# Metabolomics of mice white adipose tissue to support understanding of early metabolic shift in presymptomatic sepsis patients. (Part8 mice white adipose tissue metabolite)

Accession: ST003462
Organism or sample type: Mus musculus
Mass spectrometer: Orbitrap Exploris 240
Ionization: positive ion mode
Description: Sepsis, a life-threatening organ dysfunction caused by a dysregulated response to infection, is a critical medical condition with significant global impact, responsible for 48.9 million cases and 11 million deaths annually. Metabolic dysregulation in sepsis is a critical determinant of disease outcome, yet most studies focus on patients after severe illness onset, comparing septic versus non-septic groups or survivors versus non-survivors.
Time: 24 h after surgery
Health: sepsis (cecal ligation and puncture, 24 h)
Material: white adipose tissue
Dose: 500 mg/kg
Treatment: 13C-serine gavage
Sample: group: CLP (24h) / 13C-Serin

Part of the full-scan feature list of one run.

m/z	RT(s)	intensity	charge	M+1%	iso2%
401.276	408	3.3e6	1	20	-
530.330	408	1.6e6	1	27	-
489.766	409	3.1e6	2	56	-
330.239	409	2.9e6	1	18	-
277.158	409	1.5e6	-	-	-
318.181	409	1.8e6	-	-	-
608.385	410	1.5e6	1	27	-
170.118	411	4.2e6	1	10	-
210.110	411	2.4e6	-	-	-
316.223	411	2.0e6	-	-	-
696.596	411	1.7e6	-	-	-
604.009	411	1.5e6	3	87	-
279.170	411	2.0e7	1	16	2
301.152	411	2.5e6	1	14	-
734.072	412	3.4e6	3	120	-
342.239	412	2.0e6	1	16	-
172.133	413	2.3e6	-	-	-
683.378	413	1.5e6	2	70	-
159.065	415	5.2e6	-	-	-
236.113	415	4.0e6	-	-	-
267.132	415	1.9e6	-	-	-
217.107	415	7.6e6	-	-	-
313.155	415	3.5e6	-	-	-
309.181	415	2.5e6	1	16	-
548.648	415	1.5e6	3	93	-
245.186	416	1.3e7	1	13	-
318.181	416	2.0e6	-	-	-
267.168	416	1.5e6	-	-	-
502.786	417	2.3e6	2	51	-
350.208	417	1.6e6	-	-	-
733.085	417	1.8e6	3	106	-
626.596	419	3.1e6	-	-	-
626.345	419	2.4e6	2	101	-
279.170	419	1.8e6	-	-	-
763.249	420	9.2e6	-	-	-
708.804	420	3.1e6	-	-	-
763.709	420	2.9e6	-	-	-
902.383	420	1.7e6	-	-	-
826.522	420	1.5e6	1	40	46
763.402	421	9.6e6	-	-	-
763.326	421	9.3e6	-	-	-
826.935	421	9.3e6	-	-	-
763.479	421	8.8e6	-	-	-
826.852	421	8.6e6	-	-	-
826.769	421	8.5e6	-	-	-
827.101	421	6.2e6	-	-	-
763.556	421	6.1e6	-	-	-
826.686	421	5.8e6	3	143	-
763.173	421	5.7e6	-	-	-
902.019	421	5.2e6	-	-	-
901.928	421	4.6e6	-	-	-
708.875	421	4.5e6	-	-	-
902.110	421	4.4e6	-	-	-
344.255	421	4.4e6	1	17	-
763.633	421	4.3e6	-	-	-
901.837	421	4.0e6	-	-	-
708.946	421	3.9e6	-	-	-
709.018	421	3.7e6	-	-	-
827.185	421	3.7e6	-	-	-
902.201	421	3.3e6	-	-	-
901.747	421	3.2e6	-	-	-
826.603	421	3.1e6	1	23	51
763.096	421	2.8e6	-	-	-
827.269	421	2.8e6	-	-	-
902.292	421	2.6e6	-	-	-
708.732	421	2.6e6	2	49	-
709.089	421	2.6e6	-	-	-
366.237	421	1.9e6	-	-	-
763.786	421	1.8e6	1	18	-
901.658	421	1.7e6	1	25	-
765.094	421	1.6e6	-	-	-
831.346	421	1.5e6	-	-	-
767.627	421	1.5e6	-	-	-
827.435	421	1.5e6	-	-	-
277.158	423	3.4e6	1	14	-
529.330	423	3.2e6	2	62	-
259.202	427	9.9e6	1	13	-
241.204	427	2.1e6	2	32	-
159.065	429	2.2e6	1	7	-
352.160	429	2.3e7	1	16	3
275.113	429	1.2e7	1	13	-
357.116	429	3.9e6	1	14	-
151.112	430	2.0e6	1	12	-
209.201	431	5.6e6	1	14	-
107.085	431	1.8e6	1	10	-
223.130	431	1.7e6	1	8	-
218.211	433	4.3e6	1	13	-
251.185	433	3.0e6	1	13	-
293.186	434	7.0e6	1	17	-
183.078	435	3.6e6	1	7	-
161.096	437	2.9e6	1	13	-
225.043	437	2.2e6	-	-	-
211.094	437	1.9e6	-	-	-
231.207	437	1.9e6	-	-	-
123.117	437	1.8e6	1	10	-
367.238	439	2.1e6	-	-	-
671.390	439	1.8e6	2	46	-
163.133	439	1.5e7	1	10	-
107.070	439	6.7e6	-	-	-
89.060	439	4.5e6	-	-	-
